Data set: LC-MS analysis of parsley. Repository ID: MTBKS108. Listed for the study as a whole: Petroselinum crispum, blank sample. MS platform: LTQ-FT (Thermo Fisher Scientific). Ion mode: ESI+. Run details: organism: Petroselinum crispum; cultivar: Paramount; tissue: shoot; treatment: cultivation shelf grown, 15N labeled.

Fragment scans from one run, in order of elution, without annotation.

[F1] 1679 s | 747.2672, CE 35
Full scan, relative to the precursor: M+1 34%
strong (>30%): 247.241 250.998 337.236 402.333 477.441 543.222 549.051 553.013 599.352 607.637 613.034 617.513 637.064 699.348 703.078 711.383 728.588 729.438

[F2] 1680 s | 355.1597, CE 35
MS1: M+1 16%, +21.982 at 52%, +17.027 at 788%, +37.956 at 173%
strong (>30%): 337.211 345.955
medium (5-30%): 215.204 235.124 237.027 254.065 276.319 282.186 288.979 291.235 295.167 309.138 310.999 317.107 318.940 327.267 331.354 334.733

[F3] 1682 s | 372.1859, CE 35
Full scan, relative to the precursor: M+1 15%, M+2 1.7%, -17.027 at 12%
strong (>30%): 294.894 354.749
medium (5-30%): 114.949 192.892 223.038 258.035 258.809
weak (<5%): 133.014 145.046 162.933 165.162 239.932 240.923 277.029

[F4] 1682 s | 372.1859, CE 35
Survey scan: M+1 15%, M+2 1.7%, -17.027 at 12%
strong (>30%): 211.161 354.942
medium (5-30%): 165.036 253.302 295.013 296.114 326.369 327.147
weak (<5%): 254.939 258.999 278.105 311.103 312.942 329.075 340.718 343.370 355.804 363.445

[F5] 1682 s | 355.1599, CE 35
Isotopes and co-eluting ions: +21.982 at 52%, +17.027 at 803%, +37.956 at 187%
strong (>30%): 236.903 326.379 337.223 346.020
medium (5-30%): 135.012 193.050 223.223 244.147 267.099 276.978 288.255 295.012 309.210 311.147 317.231 319.031 325.210 346.897

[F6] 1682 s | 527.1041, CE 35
strong (>30%): 409.073
weak (<5%): 393.130 503.052 509.291

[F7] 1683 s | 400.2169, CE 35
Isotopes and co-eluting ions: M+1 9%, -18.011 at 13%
strong (>30%): 195.057
weak (<5%): 133.020 177.082 222.925 252.944 340.408 356.881

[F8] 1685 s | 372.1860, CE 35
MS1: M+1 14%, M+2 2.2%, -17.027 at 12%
strong (>30%): 294.910 354.695
medium (5-30%): 114.950 192.930 222.868 258.829
weak (<5%): 132.965 144.937 150.049 162.912 239.967 241.009 277.128 352.935 353.732

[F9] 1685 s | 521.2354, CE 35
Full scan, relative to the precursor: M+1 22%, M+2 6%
strong (>30%): 167.054
medium (5-30%): 299.129
weak (<5%): 294.926

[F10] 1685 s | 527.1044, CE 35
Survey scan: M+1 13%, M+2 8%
strong (>30%): 409.059
weak (<5%): 393.253 491.272 503.033 509.218

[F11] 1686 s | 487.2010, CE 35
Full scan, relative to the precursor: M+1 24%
strong (>30%): 167.076 382.421 469.320 478.073
medium (5-30%): 258.981 295.237 307.149 308.942 310.344 324.353 331.330 357.349 363.786 383.184 386.886 410.732 427.108 451.239

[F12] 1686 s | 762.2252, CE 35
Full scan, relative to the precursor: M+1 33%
strong (>30%): 378.099 408.072 540.137
medium (5-30%): 318.149 408.839 449.953 479.846 484.370 510.475 520.416 599.239 629.050 629.784 630.823 671.966 726.159 744.136 753.725

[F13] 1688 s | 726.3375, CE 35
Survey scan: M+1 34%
strong (>30%): 252.875 372.297 693.457 707.986
medium (5-30%): 581.519

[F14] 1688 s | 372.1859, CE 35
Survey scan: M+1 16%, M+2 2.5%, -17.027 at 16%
strong (>30%): 258.824 294.989 354.874
medium (5-30%): 114.977 192.782 222.927 294.368 354.017
weak (<5%): 133.013 145.042 150.060 162.928 240.020 240.954 257.854 293.090

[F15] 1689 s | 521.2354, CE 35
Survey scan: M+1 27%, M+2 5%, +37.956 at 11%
strong (>30%): 167.015
medium (5-30%): 299.110
weak (<5%): 165.984 295.003

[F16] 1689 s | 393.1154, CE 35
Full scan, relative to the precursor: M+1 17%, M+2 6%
strong (>30%): 261.040 375.289
medium (5-30%): 148.968 150.027 212.982 216.002 229.856 231.163 237.039 254.844 263.157 275.022 277.014 321.337 335.266 347.655 348.337 357.369

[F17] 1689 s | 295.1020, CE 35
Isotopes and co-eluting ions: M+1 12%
strong (>30%): 96.951 115.007 144.980 240.962 258.984 277.002
medium (5-30%): 126.987 132.907 161.059 163.001 169.042 174.940 205.002 216.947 249.147
weak (<5%): 211.019 222.866 229.093

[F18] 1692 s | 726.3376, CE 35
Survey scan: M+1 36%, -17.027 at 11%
strong (>30%): 369.936 456.111 608.229 660.288 690.385 708.274

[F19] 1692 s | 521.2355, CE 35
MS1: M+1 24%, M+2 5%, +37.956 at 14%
strong (>30%): 166.996
medium (5-30%): 299.130
weak (<5%): 294.931

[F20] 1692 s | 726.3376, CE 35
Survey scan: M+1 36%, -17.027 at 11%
strong (>30%): 415.277 429.787 473.464 477.543 513.915 514.537 522.992 541.077 607.384 637.254 717.939
medium (5-30%): 520.486 565.199

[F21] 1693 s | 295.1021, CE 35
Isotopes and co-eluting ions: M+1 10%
strong (>30%): 97.007 114.990 132.877 144.939 240.960 259.154 277.052
medium (5-30%): 127.035 160.956 162.897 169.096 174.963 205.114 217.105 222.943
weak (<5%): 211.056 228.917 249.039

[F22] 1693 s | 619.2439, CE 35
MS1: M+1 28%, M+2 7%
strong (>30%): 365.154 439.479 442.224 457.062 471.148 531.440 552.618 569.631 600.345 601.346
medium (5-30%): 265.271 396.062 479.373 519.590 546.824 551.506 559.029 589.973

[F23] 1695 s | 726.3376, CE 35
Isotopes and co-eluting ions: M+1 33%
strong (>30%): 310.095 449.312 491.210 564.162

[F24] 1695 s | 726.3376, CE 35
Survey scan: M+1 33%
strong (>30%): 385.274 461.240 484.118 503.269 549.025 607.145 709.370 719.117
medium (5-30%): 311.098 355.203 413.162 505.548 552.143 594.264 605.260 611.391 631.258 683.123

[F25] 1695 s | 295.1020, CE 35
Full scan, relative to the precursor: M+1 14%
strong (>30%): 97.011 114.921 132.959 145.039 241.050 258.961 277.042
medium (5-30%): 127.035 169.019 175.023 205.009 222.900
weak (<5%): 161.059 163.047 176.940 186.782 211.077 217.017

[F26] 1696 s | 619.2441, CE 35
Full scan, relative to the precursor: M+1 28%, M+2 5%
strong (>30%): 355.229 439.108 442.045 446.957 457.223 465.140 500.728 582.544 583.729 588.999 592.346 593.257 601.253 606.916 608.718
medium (5-30%): 295.006 485.586 605.193

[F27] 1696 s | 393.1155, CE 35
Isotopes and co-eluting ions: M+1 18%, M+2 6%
strong (>30%): 261.196 375.186
medium (5-30%): 119.012 149.002 150.119 231.168 245.138 263.240 274.952 278.893 280.011 293.363 294.045 307.145 322.208 345.142 357.136 363.221

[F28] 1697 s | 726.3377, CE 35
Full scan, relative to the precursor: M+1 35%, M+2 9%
strong (>30%): 255.132 311.084 347.315 373.251 414.879 441.352 482.447 548.958 551.407 626.509 665.225 681.425 682.691 709.220
medium (5-30%): 505.199 595.251 619.305 633.424

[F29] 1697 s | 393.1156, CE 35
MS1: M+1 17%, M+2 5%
strong (>30%): 261.007 375.353
medium (5-30%): 126.135 136.887 149.051 149.934 231.125 263.170 271.241 274.989 279.089 288.266 295.191 345.007 347.276 363.672 374.375
weak (<5%): 356.959

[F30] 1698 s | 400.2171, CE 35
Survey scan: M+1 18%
strong (>30%): 258.713 294.949
medium (5-30%): 115.004 133.972 152.145 178.182 192.979 222.760 237.124 251.191 252.161 340.150 347.252 354.211 356.256 380.397 381.984 388.288

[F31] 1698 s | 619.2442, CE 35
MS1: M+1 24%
strong (>30%): 357.310 415.355 439.246 441.396 456.983 487.299 530.847 601.354
medium (5-30%): 281.141 295.216 440.747 461.333 489.217 499.739 500.999 539.714 561.009 609.713

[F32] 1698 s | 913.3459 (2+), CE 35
strong (>30%): 355.079 437.298 474.946 484.936 523.523 577.202 591.727 604.161 663.626 764.434 828.724 845.774 848.028 868.565
medium (5-30%): 395.441 545.619 559.576 623.455

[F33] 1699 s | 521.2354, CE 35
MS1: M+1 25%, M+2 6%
strong (>30%): 167.042 168.159
medium (5-30%): 300.156 345.274
weak (<5%): 286.266 299.320 356.073 404.133 405.291 406.332 407.420 422.139 423.663 459.209 472.344 477.199 510.467 513.517

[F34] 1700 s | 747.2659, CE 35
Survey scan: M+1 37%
strong (>30%): 349.163 392.991 697.331
medium (5-30%): 240.899 319.222 409.052 541.566 581.107 582.411 616.635 617.389 625.932 683.547 687.149 699.492 711.465 718.676 729.310

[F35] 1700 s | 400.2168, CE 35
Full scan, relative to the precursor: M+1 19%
strong (>30%): 237.132 294.959 381.425 390.390
medium (5-30%): 114.971 134.095 152.026 178.160 223.090 252.105 259.159 261.107 337.075 363.206 365.159 380.200 382.239 391.228

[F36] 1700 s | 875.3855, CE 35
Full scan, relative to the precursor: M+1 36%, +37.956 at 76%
strong (>30%): 423.353 521.418 575.554 590.120 653.234 724.240 758.246 759.591 785.215 817.522 856.812
medium (5-30%): 479.451 502.957 511.281 581.415 743.524 830.667

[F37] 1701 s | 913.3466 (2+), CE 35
strong (>30%): 489.302 605.283 673.307 717.260 739.253 751.055 822.903 837.428 869.194 895.466
medium (5-30%): 300.853 383.228 485.069 503.133 518.520 604.416 819.424 894.313

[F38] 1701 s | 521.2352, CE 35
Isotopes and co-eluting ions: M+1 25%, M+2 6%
strong (>30%): 166.973 168.012
medium (5-30%): 299.217 300.082 345.245 503.931
weak (<5%): 227.212 258.993 295.931 348.310 392.088 404.393 409.155 477.531 478.453 502.847 510.500 512.609

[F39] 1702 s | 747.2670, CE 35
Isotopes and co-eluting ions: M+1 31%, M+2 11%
strong (>30%): 349.327 393.067 615.443 716.175 729.095 729.850
medium (5-30%): 401.027 408.888 524.579 534.492 539.260 547.664 555.390 565.656 570.653 599.364 630.302 715.131

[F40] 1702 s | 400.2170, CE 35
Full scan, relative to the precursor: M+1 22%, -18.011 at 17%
strong (>30%): 222.780 237.122 295.008 382.188 390.706
medium (5-30%): 152.024 192.811 238.210 251.233 258.265 258.951 276.897 295.991 337.129 355.100 365.111 381.271 391.339

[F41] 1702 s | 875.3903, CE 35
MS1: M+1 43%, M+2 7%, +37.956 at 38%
strong (>30%): 599.315 601.249 619.367 699.224 754.562 759.473 792.862 831.215 838.387 856.692
medium (5-30%): 269.102 425.005 486.301 551.034 694.627 695.592 712.556 768.208

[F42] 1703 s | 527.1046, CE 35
strong (>30%): 409.040
medium (5-30%): 167.080 351.220
weak (<5%): 379.106 393.062 491.115 509.146

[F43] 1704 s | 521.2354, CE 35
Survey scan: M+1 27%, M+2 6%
strong (>30%): 166.982 168.098
medium (5-30%): 345.348 503.415
weak (<5%): 300.169 320.215 370.885 388.326 389.208 403.200 404.055 405.163 407.354 428.151 482.122 483.303 493.294 501.909

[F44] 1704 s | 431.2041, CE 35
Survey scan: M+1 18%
strong (>30%): 167.003
weak (<5%): 121.088 253.063 264.989 413.310 415.172

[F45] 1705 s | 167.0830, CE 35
strong (>30%): 120.994
medium (5-30%): 148.995

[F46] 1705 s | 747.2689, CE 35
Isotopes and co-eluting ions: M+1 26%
strong (>30%): 243.236 286.931 306.932 347.241 349.208 379.304 387.235 393.384 401.368 405.314 409.094 500.263 615.290 653.066 692.468 729.144
medium (5-30%): 524.443 575.452

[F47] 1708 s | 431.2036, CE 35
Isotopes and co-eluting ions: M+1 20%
strong (>30%): 167.002
weak (<5%): 120.986 264.987 413.376 415.066

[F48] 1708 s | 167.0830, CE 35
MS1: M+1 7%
strong (>30%): 120.990
medium (5-30%): 149.008

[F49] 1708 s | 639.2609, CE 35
strong (>30%): 293.145 320.845 339.117 472.525 505.155 577.443 620.346 621.276
medium (5-30%): 309.283 338.382 409.115 430.419 431.229 477.254 488.083 593.058 595.048 603.112

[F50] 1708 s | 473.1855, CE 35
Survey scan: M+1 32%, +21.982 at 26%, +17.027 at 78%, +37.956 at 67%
strong (>30%): 167.111 311.194 355.177 429.286 455.199
medium (5-30%): 162.983 289.033 341.158 372.033 383.146 390.415 396.483 397.288 409.383 411.320 413.481 442.883 463.867

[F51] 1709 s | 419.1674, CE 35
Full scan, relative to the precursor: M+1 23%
strong (>30%): 239.079
medium (5-30%): 148.968 256.939 269.143 287.164 383.209 401.117
weak (<5%): 119.030 131.000 166.985 191.106 203.003 220.870 251.129 329.059 365.267 409.421

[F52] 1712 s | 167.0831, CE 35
strong (>30%): 120.992
medium (5-30%): 148.995

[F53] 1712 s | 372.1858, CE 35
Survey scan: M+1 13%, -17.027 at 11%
strong (>30%): 222.942 295.145 354.119 354.800
medium (5-30%): 115.062 150.087 165.061 255.021 259.114 326.395 327.080 353.041 362.906
weak (<5%): 133.025 191.089 192.798 241.147 277.157

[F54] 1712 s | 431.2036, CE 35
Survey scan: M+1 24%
strong (>30%): 166.987
weak (<5%): 120.974 149.016 264.876 269.132 412.498 413.403 415.268

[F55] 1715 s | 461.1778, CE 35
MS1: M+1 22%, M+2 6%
strong (>30%): 166.993
weak (<5%): 314.052 443.211

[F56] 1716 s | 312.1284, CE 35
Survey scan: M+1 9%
strong (>30%): 276.855
medium (5-30%): 231.024 248.815 259.072
weak (<5%): 105.029 126.990 266.026

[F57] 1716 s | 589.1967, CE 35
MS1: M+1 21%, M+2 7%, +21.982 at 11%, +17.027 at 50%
strong (>30%): 276.786 427.359 457.396 459.105 473.217 571.312
medium (5-30%): 413.427 437.444 439.301 441.089 447.454 454.356 461.137 499.501 543.392 553.336 570.207 580.419

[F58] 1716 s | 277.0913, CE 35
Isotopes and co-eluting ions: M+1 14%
strong (>30%): 231.152 235.192 259.185
medium (5-30%): 127.004 145.096 187.132 190.986 214.868 217.129 232.030 241.189 249.180 253.978 268.147
weak (<5%): 154.856 163.075 210.977 229.213

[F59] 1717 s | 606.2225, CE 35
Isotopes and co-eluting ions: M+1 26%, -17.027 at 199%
strong (>30%): 410.826
medium (5-30%): 231.216 267.977 311.243 345.062 374.896 392.937 407.731 429.239 473.479 487.932 492.474 497.859 507.400 526.460 542.693 587.548 596.616

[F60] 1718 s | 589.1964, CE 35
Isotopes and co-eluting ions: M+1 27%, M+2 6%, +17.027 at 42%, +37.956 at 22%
strong (>30%): 339.031 353.077 427.165 442.398 462.145 473.322 491.332 506.777 540.805 553.511 558.802 571.450 574.159 577.957
medium (5-30%): 231.174 273.133 303.116 417.333
